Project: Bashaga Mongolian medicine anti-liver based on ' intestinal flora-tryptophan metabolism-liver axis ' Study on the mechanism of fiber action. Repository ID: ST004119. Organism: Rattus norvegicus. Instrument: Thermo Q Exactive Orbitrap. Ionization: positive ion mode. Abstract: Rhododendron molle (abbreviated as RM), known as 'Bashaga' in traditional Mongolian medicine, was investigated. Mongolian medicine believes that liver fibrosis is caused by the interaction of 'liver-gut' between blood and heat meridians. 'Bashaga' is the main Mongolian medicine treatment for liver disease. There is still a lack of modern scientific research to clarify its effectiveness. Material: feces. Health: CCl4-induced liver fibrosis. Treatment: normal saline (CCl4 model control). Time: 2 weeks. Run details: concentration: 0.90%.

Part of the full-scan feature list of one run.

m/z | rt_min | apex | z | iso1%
229.1953 | 6.72 | 1.6e6 | - | -
395.3312 | 6.72 | 1.5e6 | 1 | 29
257.1538 | 6.72 | 1.5e6 | - | -
247.1695 | 6.72 | 1.4e6 | - | -
490.2467 | 6.72 | 1.3e6 | 1 | 41
275.2008 | 6.72 | 1.2e6 | - | -
135.1171 | 6.72 | 1.2e6 | - | -
411.3587 | 6.72 | 1.1e6 | - | -
201.1640 | 6.72 | 1.1e6 | - | -
161.1327 | 6.72 | 1.0e6 | - | -
147.1170 | 6.72 | 9.9e5 | - | -
261.1850 | 6.72 | 9.5e5 | - | -
133.1014 | 6.72 | 9.1e5 | - | -
415.3209 | 6.72 | 8.6e5 | 1 | 28
488.2464 | 6.72 | 8.6e5 | - | -
665.4603 | 6.72 | 8.3e5 | - | -
149.1327 | 6.72 | 8.3e5 | - | -
207.1383 | 6.72 | 8.2e5 | - | -
533.2683 | 6.72 | 7.8e5 | - | -
181.1226 | 6.72 | 7.5e5 | - | -
577.2342 | 6.72 | 7.5e5 | - | -
159.1171 | 6.72 | 7.4e5 | - | -
187.1484 | 6.72 | 7.4e5 | - | -
832.4538 | 6.72 | 7.2e5 | 1 | 56
263.2007 | 6.72 | 6.8e5 | - | -
239.1434 | 6.72 | 6.3e5 | - | -
121.1016 | 6.72 | 6.0e5 | - | -
163.1483 | 6.72 | 5.9e5 | - | -
502.2935 | 6.72 | 5.4e5 | - | -
301.2163 | 6.72 | 5.3e5 | - | -
173.1328 | 6.72 | 5.2e5 | - | -
145.1014 | 6.72 | 5.1e5 | - | -
119.0860 | 6.72 | 5.1e5 | - | -
514.3180 | 6.72 | 5.0e5 | - | -
249.1850 | 6.72 | 5.0e5 | - | -
481.3298 | 6.72 | 5.0e5 | - | -
167.1069 | 6.72 | 4.9e5 | - | -
191.1796 | 6.72 | 4.6e5 | - | -
291.1958 | 6.72 | 4.2e5 | - | -
620.2986 | 6.72 | 4.1e5 | - | -
